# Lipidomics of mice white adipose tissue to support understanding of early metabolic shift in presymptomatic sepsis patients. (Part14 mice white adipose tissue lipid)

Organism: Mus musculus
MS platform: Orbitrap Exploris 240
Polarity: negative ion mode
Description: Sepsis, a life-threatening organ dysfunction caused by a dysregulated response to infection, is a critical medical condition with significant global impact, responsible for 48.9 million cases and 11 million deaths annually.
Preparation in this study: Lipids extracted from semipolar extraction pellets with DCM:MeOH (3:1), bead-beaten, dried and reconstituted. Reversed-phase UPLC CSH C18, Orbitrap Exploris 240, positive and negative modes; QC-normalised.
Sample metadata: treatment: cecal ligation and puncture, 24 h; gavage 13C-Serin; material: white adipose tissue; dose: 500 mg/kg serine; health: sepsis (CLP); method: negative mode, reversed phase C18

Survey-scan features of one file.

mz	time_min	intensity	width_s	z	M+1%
784.513	4.81	1.2e6	6	1	52
542.442	4.84	1.4e6	5	1	39
743.139	4.92	3.8e6	5	1	68
905.113	4.92	1.6e6	5	1	73
916.006	4.92	1.4e6	5	1	57
789.144	4.93	6.3e6	5	1	68
671.099	4.93	4.2e6	5	1	61
924.037	4.93	1.4e6	5	1	77
914.009	4.93	1.1e6	5	1	67
690.450	4.95	1.3e6	6	1	47
666.450	5.09	8.0e6	6	1	43
714.054	5.15	2.1e6	5	1	61
695.130	5.15	1.8e6	5	1	52
724.083	5.16	1.4e6	5	1	56
881.518	5.17	2.8e6	5	1	54
409.311	5.18	1.7e6	5	1	29
789.144	5.18	1.1e6	5	1	65
780.518	5.19	1.7e6	9	1	46
716.465	5.23	8.3e6	7	1	45
743.139	5.29	3.8e7	5	1	72
779.115	5.29	3.0e6	5	1	66
857.131	5.30	3.7e6	5	1	72
806.134	5.30	3.2e6	5	1	67
202.079	5.30	1.7e6	5	1	14
878.032	5.31	1.7e6	5	1	76
888.061	5.31	1.7e6	5	1	73
907.533	5.34	1.2e6	6	1	60
848.544	5.35	1.7e6	7	1	52
898.559	5.37	1.2e6	7	1	59
612.445	5.40	1.5e6	6	1	36
544.458	5.41	2.1e6	5	1	35
893.155	5.42	1.6e6	5	1	87
704.465	5.42	1.6e6	6	1	46
832.099	5.42	1.3e6	5	1	63
813.174	5.42	1.3e6	5	1	65
857.518	5.52	1.2e7	6	1	52
743.139	5.56	1.5e7	5	1	66
692.466	5.61	9.3e6	7	1	44
774.528	5.61	2.1e6	8	1	46
544.173	5.64	1.1e6	7	1	34
893.155	5.66	2.7e6	6	1	83
883.533	5.69	1.3e7	6	1	53
874.560	5.69	1.5e6	11	1	53
206.973	5.73	3.7e6	77	-	-
824.544	5.73	2.8e6	7	1	53
806.533	5.75	2.0e6	7	1	52
893.155	5.83	3.3e6	7	1	84
680.466	5.83	1.9e6	6	1	42
803.105	5.83	1.2e6	16	1	77
789.144	5.96	7.7e6	6	1	72
743.139	5.96	7.3e6	6	1	72
779.115	5.96	1.4e6	6	1	66
857.131	5.97	2.6e6	6	1	73
878.032	5.97	1.6e6	6	1	78
850.560	6.07	3.2e6	8	1	57
824.544	6.07	2.4e6	8	1	49
611.132	6.08	1.9e6	6	1	56
797.165	6.08	1.7e6	5	1	58
729.177	6.09	1.9e7	6	1	66
521.082	6.10	3.0e6	6	1	44
774.529	6.11	2.7e6	8	1	50
956.074	6.12	2.5e6	10	-	-
947.177	6.13	8.3e6	8	-	-
786.529	6.13	2.9e6	7	1	50
241.056	6.14	3.1e6	7	-	-
202.079	6.14	2.9e6	8	-	-
387.097	6.14	1.5e6	7	1	30
225.025	6.14	1.3e6	7	-	-
877.215	6.15	4.9e7	7	1	84
239.060	6.15	2.9e7	7	-	-
313.078	6.15	1.3e7	7	1	23
223.028	6.15	1.3e7	6	-	-
763.561	6.15	4.2e6	6	1	48
240.059	6.15	4.0e6	6	1	9
867.186	6.15	3.3e6	8	1	83
224.027	6.15	1.8e6	7	1	10
894.205	6.15	1.5e6	9	1	80
297.047	6.15	1.2e6	6	1	26
948.178	6.17	7.0e6	8	1	87
966.103	6.17	6.3e6	10	1	80
958.072	6.17	3.5e6	9	1	70
903.211	6.17	1.1e6	7	1	87
976.132	6.18	5.4e6	9	1	83
782.534	6.18	2.9e6	7	1	49
957.074	6.18	2.1e6	9	-	-
718.481	6.22	1.9e7	7	1	45
786.468	6.22	1.3e6	7	1	46
800.544	6.28	4.5e6	9	1	52
729.177	6.29	6.7e7	7	1	66
593.122	6.29	3.0e7	7	1	56
683.172	6.29	1.3e7	7	1	64
521.083	6.29	2.4e6	7	1	45
746.167	6.29	2.3e6	7	1	62
611.133	6.29	1.6e6	6	1	54
719.149	6.30	3.9e6	6	-	-
721.147	6.30	3.1e6	7	1	56
720.149	6.30	3.0e6	6	-	-
797.165	6.31	4.8e6	6	1	65
828.094	6.31	2.3e6	6	1	65
818.065	6.31	2.0e6	6	1	71
